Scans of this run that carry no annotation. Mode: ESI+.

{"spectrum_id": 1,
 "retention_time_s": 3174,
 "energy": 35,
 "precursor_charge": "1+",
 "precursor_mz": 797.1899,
 "ions": [[261.068,3.8],[271.079,86.9],[313.246,5.3],[367.267,4.3],[403.302,3.9],[433.321,2.1],[519.187,100.0],[549.161,17.8],[561.039,2.4],[778.136,3.0],[779.317,7.0]]}

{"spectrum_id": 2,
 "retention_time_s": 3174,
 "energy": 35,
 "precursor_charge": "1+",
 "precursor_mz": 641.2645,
 "ions": [[339.145,10.2],[345.190,8.7],[465.248,13.6],[479.209,8.6],[493.330,8.2],[507.084,9.7],[510.393,8.2],[550.173,14.3],[568.987,9.2],[579.467,12.1],[581.288,11.9],[595.138,17.7],[597.342,12.3],[605.564,17.5],[612.612,10.8],[622.459,89.5],[623.466,100.0],[625.149,17.5]]}

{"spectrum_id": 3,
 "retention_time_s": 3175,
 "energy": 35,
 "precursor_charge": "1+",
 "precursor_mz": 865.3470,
 "ions": [[271.100,57.0],[379.212,6.3],[433.242,31.1],[471.527,7.4],[599.438,5.8],[617.501,11.0],[649.104,6.3],[685.434,14.8],[703.397,9.4],[739.195,7.1],[747.150,8.6],[800.393,14.3],[820.697,9.2],[821.559,17.4],[829.340,8.4],[836.726,7.1],[846.523,58.3],[847.409,100.0]]}

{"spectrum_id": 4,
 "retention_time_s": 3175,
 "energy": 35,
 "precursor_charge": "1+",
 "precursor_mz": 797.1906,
 "ions": [[261.203,5.1],[271.119,95.3],[313.245,4.0],[403.213,6.3],[433.104,2.7],[519.152,100.0],[531.322,2.5],[549.224,21.2],[651.265,3.9],[711.379,2.4],[779.048,12.2]]}

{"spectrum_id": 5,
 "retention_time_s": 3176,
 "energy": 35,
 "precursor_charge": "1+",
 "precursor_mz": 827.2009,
 "ions": [[271.111,100.0],[286.046,2.9],[291.120,8.2],[301.037,18.7],[309.026,3.5],[313.212,3.8],[397.309,3.0],[403.312,3.6],[463.169,4.6],[519.219,90.7],[549.210,25.7],[561.107,6.8],[579.145,21.5],[740.945,3.2],[783.593,3.4],[794.367,4.5],[808.500,3.9],[809.365,12.1]]}

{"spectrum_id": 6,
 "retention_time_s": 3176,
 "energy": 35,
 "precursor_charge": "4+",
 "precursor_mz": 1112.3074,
 "ions": [[1064.402,46.2],[1065.243,29.3],[1145.234,93.4],[1145.963,35.1],[1151.645,26.2],[1180.283,28.8],[1180.918,40.0],[1199.014,25.7],[1204.909,25.5],[1248.417,32.6],[1249.202,33.4],[1291.531,34.4],[1292.296,100.0],[1341.239,50.1],[1379.050,53.6],[1379.760,70.2],[1422.794,76.0],[1423.491,30.4]]}

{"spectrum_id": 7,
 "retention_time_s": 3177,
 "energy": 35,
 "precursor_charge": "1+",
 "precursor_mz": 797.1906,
 "ions": [[261.143,7.0],[271.119,92.9],[279.148,2.2],[313.151,4.7],[403.249,7.9],[433.032,2.7],[519.149,100.0],[530.943,2.5],[549.224,17.0],[651.313,2.4],[778.157,2.3],[779.228,8.6]]}

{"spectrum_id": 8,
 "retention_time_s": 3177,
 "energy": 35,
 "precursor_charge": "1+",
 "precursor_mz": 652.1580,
 "ions": [[271.091,100.0],[272.098,14.2],[403.200,2.3],[433.095,4.9],[475.272,4.1],[519.185,70.5],[520.166,11.9],[565.117,5.2]]}

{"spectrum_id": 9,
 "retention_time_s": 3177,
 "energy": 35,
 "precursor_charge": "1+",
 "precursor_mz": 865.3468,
 "ions": [[271.187,86.2],[379.257,16.2],[415.105,24.7],[433.166,61.3],[471.211,11.2],[525.669,13.3],[560.032,12.2],[617.579,14.3],[684.929,11.0],[685.730,16.5],[702.869,11.6],[719.896,10.8],[730.026,19.7],[821.206,40.3],[829.517,11.4],[846.421,40.3],[847.235,100.0],[847.842,14.4]]}

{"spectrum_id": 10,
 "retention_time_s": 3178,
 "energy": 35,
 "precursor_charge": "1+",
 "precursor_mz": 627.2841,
 "ions": [[361.380,12.0],[419.206,11.6],[451.264,29.8],[492.992,9.0],[495.257,11.9],[505.273,21.0],[535.729,7.8],[541.265,9.9],[581.933,8.4],[582.679,15.2],[583.452,36.4],[589.292,8.2],[596.993,8.8],[604.805,11.6],[605.615,10.3],[608.504,72.0],[609.397,100.0],[618.128,12.6]]}

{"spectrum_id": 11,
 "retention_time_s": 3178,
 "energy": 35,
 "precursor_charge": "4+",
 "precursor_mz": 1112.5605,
 "ions": [[993.599,20.0],[1064.526,21.6],[1065.435,30.7],[1084.204,36.8],[1145.425,57.4],[1146.192,31.4],[1151.598,23.5],[1181.001,68.8],[1199.052,47.4],[1204.941,30.7],[1248.843,42.9],[1249.513,24.7],[1292.413,100.0],[1341.486,32.1],[1379.456,67.5],[1380.134,49.9],[1422.762,55.6],[1423.533,38.3]]}

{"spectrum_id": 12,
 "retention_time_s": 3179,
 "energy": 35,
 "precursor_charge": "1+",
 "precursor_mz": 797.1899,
 "ions": [[261.158,6.5],[271.105,100.0],[313.084,4.3],[367.301,4.4],[403.147,5.2],[433.239,2.1],[501.205,2.9],[519.138,96.1],[531.240,2.8],[549.177,17.3],[560.997,2.1],[651.202,3.1],[778.265,2.5],[779.296,7.5]]}

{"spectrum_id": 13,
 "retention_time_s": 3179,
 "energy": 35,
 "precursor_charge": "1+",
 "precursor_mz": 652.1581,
 "ions": [[271.085,100.0],[272.114,13.6],[403.276,2.8],[433.107,4.7],[475.109,4.6],[519.176,60.1],[520.243,13.1],[565.122,6.0],[633.262,2.4]]}

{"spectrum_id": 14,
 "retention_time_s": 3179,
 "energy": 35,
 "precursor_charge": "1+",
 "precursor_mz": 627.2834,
 "ions": [[239.921,10.3],[305.199,9.1],[379.401,15.5],[445.256,8.5],[451.286,13.9],[464.180,9.5],[470.784,12.3],[493.355,10.5],[523.203,9.4],[565.374,17.5],[582.257,25.4],[583.396,66.5],[591.410,14.3],[596.213,10.1],[599.230,11.9],[608.711,34.9],[609.489,100.0],[611.361,9.8]]}

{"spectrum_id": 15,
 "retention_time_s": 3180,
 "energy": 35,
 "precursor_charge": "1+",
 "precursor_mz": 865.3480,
 "ions": [[271.193,46.3],[397.165,12.5],[433.281,22.2],[485.316,9.3],[549.186,8.7],[617.219,14.5],[683.569,9.6],[685.497,20.1],[703.496,20.1],[769.253,8.9],[798.456,10.3],[818.584,10.8],[821.544,13.2],[828.780,15.2],[833.423,16.1],[840.569,8.9],[846.221,26.1],[847.256,100.0]]}

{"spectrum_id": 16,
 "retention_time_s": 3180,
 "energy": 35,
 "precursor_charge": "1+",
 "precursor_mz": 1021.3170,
 "ions": [[313.119,2.8],[379.188,3.7],[433.261,2.8],[501.291,3.0],[519.267,34.0],[565.290,4.0],[691.260,3.4],[709.233,3.5],[727.327,6.9],[813.168,7.4],[890.114,3.2],[921.333,2.9],[939.344,17.6],[957.217,22.2],[975.316,100.0],[1003.364,2.4]]}

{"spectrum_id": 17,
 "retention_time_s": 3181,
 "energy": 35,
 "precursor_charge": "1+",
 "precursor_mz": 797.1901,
 "ions": [[261.113,4.3],[271.057,100.0],[313.125,4.1],[367.250,2.2],[403.308,5.1],[519.210,87.0],[531.149,3.2],[549.167,20.8],[561.188,2.2],[778.621,4.5],[779.298,7.6]]}

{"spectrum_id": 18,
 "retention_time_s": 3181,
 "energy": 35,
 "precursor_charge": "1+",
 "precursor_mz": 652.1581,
 "ions": [[271.086,100.0],[272.164,13.5],[403.189,2.0],[433.128,4.6],[475.211,3.4],[519.161,56.7],[520.212,13.7],[565.186,5.8],[633.241,2.7]]}

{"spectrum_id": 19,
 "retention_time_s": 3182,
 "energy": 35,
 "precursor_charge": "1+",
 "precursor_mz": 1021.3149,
 "ions": [[433.177,3.0],[519.166,38.3],[525.336,2.1],[561.265,3.5],[691.356,5.2],[709.339,5.3],[727.371,7.3],[813.325,7.6],[890.343,2.8],[921.233,2.5],[939.334,21.9],[957.314,22.8],[975.237,100.0]]}

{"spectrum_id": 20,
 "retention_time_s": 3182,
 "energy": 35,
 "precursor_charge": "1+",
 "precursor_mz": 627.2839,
 "ions": [[279.141,4.7],[302.274,6.2],[393.175,7.1],[449.865,4.7],[451.344,9.7],[464.995,6.2],[519.055,5.5],[547.091,5.7],[553.076,5.4],[560.462,4.9],[564.689,6.0],[582.255,8.2],[583.441,28.3],[591.384,8.2],[595.424,7.6],[597.927,7.1],[609.094,100.0],[618.141,7.9]]}

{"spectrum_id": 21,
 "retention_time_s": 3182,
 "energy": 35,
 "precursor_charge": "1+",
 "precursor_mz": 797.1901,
 "ions": [[261.100,4.7],[271.079,100.0],[272.124,16.2],[313.163,5.6],[403.266,4.4],[404.225,2.2],[519.129,88.8],[520.208,28.7],[531.324,3.3],[549.197,22.5],[550.324,6.4],[765.391,2.9],[779.329,11.0],[780.260,3.3]]}

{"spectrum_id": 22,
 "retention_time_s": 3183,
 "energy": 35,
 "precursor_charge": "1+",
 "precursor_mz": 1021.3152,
 "ions": [[313.214,3.0],[379.223,2.1],[519.232,38.1],[561.177,4.3],[565.209,2.0],[691.397,3.5],[709.232,4.0],[727.315,6.7],[773.243,2.5],[813.241,8.8],[921.195,2.5],[939.326,18.8],[957.273,24.2],[975.265,100.0],[1003.371,2.9]]}

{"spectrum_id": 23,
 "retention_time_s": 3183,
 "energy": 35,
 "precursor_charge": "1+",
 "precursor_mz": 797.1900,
 "ions": [[261.167,5.6],[271.148,100.0],[278.925,2.9],[313.222,3.7],[367.148,2.7],[403.168,5.6],[501.105,2.3],[519.101,96.1],[531.252,4.1],[549.202,25.9],[651.199,3.6],[779.215,6.3]]}

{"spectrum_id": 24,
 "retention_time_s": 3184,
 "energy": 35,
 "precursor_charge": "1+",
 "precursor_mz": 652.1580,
 "ions": [[271.117,100.0],[272.145,13.9],[403.259,2.1],[433.127,4.7],[475.258,2.9],[519.147,58.6],[520.138,11.9],[565.121,5.3],[633.251,2.2]]}

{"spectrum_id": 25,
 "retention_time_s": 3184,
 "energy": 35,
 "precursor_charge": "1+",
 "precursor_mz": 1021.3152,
 "ions": [[379.219,2.6],[519.212,37.8],[561.248,2.8],[691.362,2.7],[709.329,3.8],[727.288,5.2],[813.198,8.6],[921.426,3.0],[939.305,22.4],[957.316,23.7],[975.251,100.0]]}

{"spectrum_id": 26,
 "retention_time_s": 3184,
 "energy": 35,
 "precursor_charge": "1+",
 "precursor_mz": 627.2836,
 "ions": [[301.376,10.1],[451.208,14.7],[455.366,10.7],[461.512,12.0],[493.312,12.1],[519.133,9.7],[523.450,11.6],[540.976,13.6],[547.916,10.8],[561.357,10.7],[565.281,19.7],[580.611,11.1],[583.476,42.3],[590.711,15.1],[591.456,21.1],[605.521,20.0],[608.544,31.9],[609.442,100.0]]}

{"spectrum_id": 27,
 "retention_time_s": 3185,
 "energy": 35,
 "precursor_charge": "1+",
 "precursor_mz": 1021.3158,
 "ions": [[379.219,3.0],[433.110,2.5],[519.259,33.2],[543.347,2.0],[565.141,2.5],[691.250,3.1],[709.198,2.8],[727.294,5.6],[813.250,6.1],[921.252,3.4],[939.288,19.7],[957.290,21.5],[975.310,100.0]]}

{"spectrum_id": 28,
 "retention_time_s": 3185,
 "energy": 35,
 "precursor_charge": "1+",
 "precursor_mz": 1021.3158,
 "ions": [[433.179,2.1],[519.168,36.1],[561.192,2.9],[691.358,3.5],[709.359,3.3],[727.362,4.8],[813.268,7.5],[921.335,2.8],[939.258,22.2],[957.291,24.3],[975.246,100.0]]}

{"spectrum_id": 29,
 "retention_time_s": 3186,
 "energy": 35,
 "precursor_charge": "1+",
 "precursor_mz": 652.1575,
 "ions": [[271.055,100.0],[272.191,13.7],[403.117,2.4],[433.184,4.3],[475.156,3.5],[519.161,62.4],[520.163,13.2],[565.159,5.6],[633.276,2.5]]}

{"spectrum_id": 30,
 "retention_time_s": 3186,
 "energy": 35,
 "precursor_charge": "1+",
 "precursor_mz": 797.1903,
 "ions": [[261.116,6.2],[271.160,100.0],[313.162,3.9],[367.227,3.2],[403.209,6.3],[433.285,2.6],[501.084,3.1],[519.208,93.8],[531.157,2.4],[549.197,24.3],[651.086,3.9],[778.413,4.9],[779.366,6.2]]}

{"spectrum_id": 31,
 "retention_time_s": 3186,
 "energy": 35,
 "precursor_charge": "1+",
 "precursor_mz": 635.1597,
 "ions": [[255.038,100.0],[301.146,2.1],[387.243,2.2],[417.185,6.6],[459.207,3.1],[487.359,2.1],[503.239,97.0],[549.177,4.4],[574.379,2.2],[602.295,7.0],[603.411,2.8],[606.159,2.9],[617.384,4.8]]}

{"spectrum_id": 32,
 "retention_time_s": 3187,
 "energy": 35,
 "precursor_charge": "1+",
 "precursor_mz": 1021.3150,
 "ions": [[313.076,2.3],[379.284,2.6],[433.172,2.7],[519.163,36.8],[561.219,2.4],[691.235,3.4],[709.320,3.5],[727.322,5.3],[813.298,7.0],[921.206,3.4],[939.263,20.6],[957.290,24.0],[975.248,100.0],[1003.319,2.9]]}

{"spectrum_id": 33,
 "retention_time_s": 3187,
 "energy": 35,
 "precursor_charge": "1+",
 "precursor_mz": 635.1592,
 "ions": [[255.046,100.0],[417.187,5.2],[459.171,3.8],[485.113,2.3],[503.230,94.8],[549.120,5.3],[602.359,5.1],[603.314,2.3],[606.387,2.0],[617.369,2.9]]}

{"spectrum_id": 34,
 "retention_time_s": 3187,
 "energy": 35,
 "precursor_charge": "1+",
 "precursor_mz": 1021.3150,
 "ions": [[433.186,2.3],[519.171,39.8],[561.232,3.3],[691.339,3.4],[709.364,3.3],[727.360,5.1],[813.282,7.6],[921.256,2.9],[939.260,22.3],[957.333,24.5],[975.182,100.0]]}

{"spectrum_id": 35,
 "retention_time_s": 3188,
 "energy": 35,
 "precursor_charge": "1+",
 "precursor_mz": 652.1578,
 "ions": [[271.077,100.0],[272.159,15.1],[403.212,3.0],[433.185,4.1],[475.258,4.3],[519.171,62.9],[520.233,12.0],[565.127,4.9]]}

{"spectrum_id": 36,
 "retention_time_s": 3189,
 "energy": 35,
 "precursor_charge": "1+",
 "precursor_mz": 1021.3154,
 "ions": [[379.175,2.0],[519.159,38.5],[561.222,2.2],[565.286,2.1],[691.476,2.3],[709.255,4.7],[727.183,5.1],[813.258,9.4],[921.225,3.2],[939.264,20.7],[957.278,24.6],[975.190,100.0]]}

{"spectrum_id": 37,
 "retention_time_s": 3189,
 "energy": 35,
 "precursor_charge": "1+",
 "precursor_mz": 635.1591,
 "ions": [[255.061,100.0],[387.291,2.0],[417.084,6.5],[459.158,3.7],[485.218,2.2],[503.234,88.0],[549.265,3.1],[602.240,4.0],[603.364,2.2],[606.197,2.7],[617.369,3.5]]}

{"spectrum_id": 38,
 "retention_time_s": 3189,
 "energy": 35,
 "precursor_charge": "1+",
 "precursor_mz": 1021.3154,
 "ions": [[519.214,36.7],[561.251,3.4],[691.262,3.1],[709.214,3.5],[727.353,4.4],[813.303,7.8],[921.254,2.6],[939.271,21.0],[957.305,22.1],[975.225,100.0]]}

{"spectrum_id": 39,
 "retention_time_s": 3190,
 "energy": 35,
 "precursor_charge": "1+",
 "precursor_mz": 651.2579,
 "ions": [[271.102,100.0],[403.244,2.1],[433.125,4.7],[475.229,3.1],[519.166,67.7],[565.204,4.9],[633.197,2.9]]}

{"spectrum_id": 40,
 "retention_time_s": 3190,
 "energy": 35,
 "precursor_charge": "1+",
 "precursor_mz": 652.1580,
 "ions": [[271.130,100.0],[272.072,10.6],[403.133,2.5],[433.169,4.2],[475.241,3.4],[519.189,59.8],[520.141,13.0],[565.133,5.8],[633.248,2.9]]}

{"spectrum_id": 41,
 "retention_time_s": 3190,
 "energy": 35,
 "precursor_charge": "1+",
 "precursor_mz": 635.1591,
 "ions": [[255.098,100.0],[387.261,2.8],[417.132,6.0],[459.139,2.9],[503.177,90.6],[549.144,3.9],[602.294,2.9],[617.277,2.0]]}

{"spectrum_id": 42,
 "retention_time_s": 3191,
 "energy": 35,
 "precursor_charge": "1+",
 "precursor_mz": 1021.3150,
 "ions": [[379.107,3.2],[519.155,35.6],[561.226,3.9],[565.337,2.0],[691.315,4.7],[709.216,4.1],[727.299,6.5],[813.191,8.8],[921.304,2.8],[939.398,22.4],[957.298,23.1],[975.263,100.0],[1003.305,2.3]]}

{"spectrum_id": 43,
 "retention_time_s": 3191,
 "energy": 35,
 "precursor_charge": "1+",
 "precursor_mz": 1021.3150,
 "ions": [[379.248,2.4],[433.049,2.4],[519.205,40.2],[561.117,3.0],[691.364,3.1],[709.390,3.2],[727.345,5.5],[813.249,8.3],[921.387,2.8],[939.292,24.0],[957.291,24.5],[975.255,100.0]]}

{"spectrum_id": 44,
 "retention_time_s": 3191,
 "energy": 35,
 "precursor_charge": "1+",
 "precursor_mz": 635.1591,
 "ions": [[255.087,100.0],[256.110,11.7],[387.153,2.3],[417.184,5.4],[459.140,3.3],[503.175,92.3],[504.221,19.8],[549.090,4.4]]}

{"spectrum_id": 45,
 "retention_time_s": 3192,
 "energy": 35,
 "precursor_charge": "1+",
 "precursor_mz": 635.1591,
 "ions": [[255.133,100.0],[417.195,5.5],[459.227,2.9],[503.149,82.1],[549.111,4.3]]}

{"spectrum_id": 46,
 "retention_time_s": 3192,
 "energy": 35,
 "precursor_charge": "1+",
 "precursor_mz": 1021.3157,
 "ions": [[379.096,2.2],[433.107,2.3],[519.242,38.8],[561.158,3.1],[565.282,2.6],[691.357,2.8],[709.159,4.6],[727.330,7.7],[813.262,7.1],[890.117,2.4],[921.246,2.9],[939.384,18.7],[957.286,23.9],[975.211,100.0],[1003.097,2.1]]}

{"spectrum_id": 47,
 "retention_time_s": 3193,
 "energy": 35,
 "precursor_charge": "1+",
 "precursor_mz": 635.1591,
 "ions": [[255.050,100.0],[256.129,14.5],[387.216,3.6],[417.122,5.0],[459.105,2.6],[503.194,94.1],[504.202,20.9],[549.158,3.7]]}

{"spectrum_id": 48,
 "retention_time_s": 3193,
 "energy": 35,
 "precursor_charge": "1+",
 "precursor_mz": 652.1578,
 "ions": [[271.102,100.0],[272.189,11.9],[403.342,2.3],[433.150,4.2],[475.183,3.7],[519.159,60.7],[520.269,12.6],[565.133,4.9]]}

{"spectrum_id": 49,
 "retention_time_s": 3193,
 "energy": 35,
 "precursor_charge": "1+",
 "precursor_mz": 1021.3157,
 "ions": [[519.172,36.7],[561.191,3.1],[691.337,2.8],[709.303,4.3],[727.335,5.4],[813.333,8.2],[921.237,2.7],[939.317,24.1],[957.238,21.2],[975.205,100.0]]}

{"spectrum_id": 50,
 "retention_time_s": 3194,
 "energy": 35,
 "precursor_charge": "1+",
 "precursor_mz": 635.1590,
 "ions": [[255.082,100.0],[387.196,2.0],[417.178,5.5],[503.259,84.2],[549.089,4.2]]}

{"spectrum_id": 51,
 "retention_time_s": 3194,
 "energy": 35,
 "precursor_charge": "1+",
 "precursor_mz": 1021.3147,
 "ions": [[313.058,3.0],[433.171,3.9],[519.167,33.5],[561.290,2.6],[691.302,3.9],[709.189,4.3],[727.292,6.9],[773.281,2.1],[813.236,8.9],[890.109,3.2],[921.326,2.1],[939.224,19.3],[957.248,18.4],[975.263,100.0],[1002.316,2.6],[1003.281,2.7]]}

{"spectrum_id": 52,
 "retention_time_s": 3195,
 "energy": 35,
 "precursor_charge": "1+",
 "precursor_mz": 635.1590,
 "ions": [[255.068,100.0],[256.144,13.7],[387.134,2.2],[417.151,4.8],[459.142,3.3],[503.212,95.8],[504.184,21.5],[549.255,3.5]]}

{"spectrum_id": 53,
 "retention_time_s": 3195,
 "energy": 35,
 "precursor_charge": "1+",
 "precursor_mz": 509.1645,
 "ions": [[212.991,4.2],[243.049,100.0],[261.195,91.2],[342.002,3.3],[343.267,28.6],[345.061,13.1],[355.246,11.0],[387.032,2.2],[445.265,3.0],[455.220,4.8],[463.344,20.8],[465.394,4.6],[473.069,52.7],[473.706,3.3],[475.271,7.0],[481.395,5.3],[490.484,22.6],[491.224,93.2]]}

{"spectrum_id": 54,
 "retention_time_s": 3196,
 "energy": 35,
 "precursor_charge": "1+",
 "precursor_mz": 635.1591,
 "ions": [[255.048,100.0],[417.162,5.0],[459.186,2.5],[503.140,88.6],[549.079,4.0]]}

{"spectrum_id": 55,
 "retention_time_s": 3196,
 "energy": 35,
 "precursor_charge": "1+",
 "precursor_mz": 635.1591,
 "ions": [[255.071,100.0],[256.135,13.8],[387.182,2.1],[417.151,4.0],[503.159,89.5],[504.146,20.4],[549.152,5.2],[617.269,2.1]]}

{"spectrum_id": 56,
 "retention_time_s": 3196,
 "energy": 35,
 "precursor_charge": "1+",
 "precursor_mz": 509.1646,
 "ions": [[189.212,4.5],[243.162,100.0],[261.137,89.2],[285.102,4.0],[342.258,5.2],[343.204,35.8],[345.223,12.5],[347.160,6.1],[355.025,5.3],[455.148,5.9],[463.256,27.4],[464.469,5.0],[472.563,7.8],[473.201,49.7],[475.108,6.3],[481.295,7.5],[490.653,25.8],[491.258,79.5]]}

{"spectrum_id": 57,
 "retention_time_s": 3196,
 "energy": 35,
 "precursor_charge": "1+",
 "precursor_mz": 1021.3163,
 "ions": [[379.181,2.4],[433.120,2.4],[519.183,37.0],[543.085,2.3],[547.210,2.2],[561.238,5.2],[673.291,2.7],[691.050,3.7],[727.371,7.1],[813.264,7.0],[886.404,4.6],[890.012,4.7],[921.233,4.7],[939.366,22.3],[957.343,25.5],[975.297,100.0],[1002.499,3.9],[1003.481,4.2]]}

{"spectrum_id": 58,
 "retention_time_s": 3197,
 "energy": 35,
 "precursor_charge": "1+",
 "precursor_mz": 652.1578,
 "ions": [[271.091,100.0],[272.102,12.8],[433.118,4.6],[475.149,3.0],[519.168,60.8],[520.152,14.6],[565.146,6.1],[633.192,2.4]]}

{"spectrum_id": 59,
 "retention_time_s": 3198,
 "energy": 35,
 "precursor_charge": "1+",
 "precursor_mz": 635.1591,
 "ions": [[255.074,100.0],[301.215,2.0],[387.165,2.9],[417.159,5.2],[459.190,2.6],[503.161,86.4],[549.105,4.4]]}

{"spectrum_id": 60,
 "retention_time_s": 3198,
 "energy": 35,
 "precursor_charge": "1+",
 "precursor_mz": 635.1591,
 "ions": [[255.058,99.1],[256.112,14.9],[301.206,2.3],[387.205,2.4],[417.128,3.9],[459.192,3.4],[503.205,100.0],[504.181,14.6],[549.121,4.2]]}

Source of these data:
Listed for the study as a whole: Petroselinum crispum, blank sample
Mass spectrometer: LTQ-FT (Thermo Fisher Scientific)
Sample: treatment: cultivation shelf grown, 15N labeled; cultivar: Paramount; organism: Petroselinum crispum; tissue: shoot
Study: LC-MS analysis of parsley
Repository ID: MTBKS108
